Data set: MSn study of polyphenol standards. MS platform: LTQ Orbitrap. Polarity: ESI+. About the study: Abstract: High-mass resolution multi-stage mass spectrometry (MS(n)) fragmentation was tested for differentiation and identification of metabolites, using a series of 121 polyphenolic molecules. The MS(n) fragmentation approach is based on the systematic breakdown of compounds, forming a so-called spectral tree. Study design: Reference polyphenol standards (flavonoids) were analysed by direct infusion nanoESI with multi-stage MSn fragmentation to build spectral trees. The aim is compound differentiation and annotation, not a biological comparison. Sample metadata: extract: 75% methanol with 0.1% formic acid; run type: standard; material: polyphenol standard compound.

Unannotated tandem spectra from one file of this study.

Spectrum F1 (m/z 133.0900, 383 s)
	53.982 7
	55.908 7
	69.895 6
	74.886 7
	75.925 7
	78.876 7
	78.925 6
	80.908 6
	88.951 8
	89.059 100
	96.022 8
	99.910 7
	115.038 7

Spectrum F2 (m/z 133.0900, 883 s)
	50.061 5
	56.932 5
	70.909 5
	86.949 6
	86.972 6
	89.059 100
	100.078 5
	125.841 6
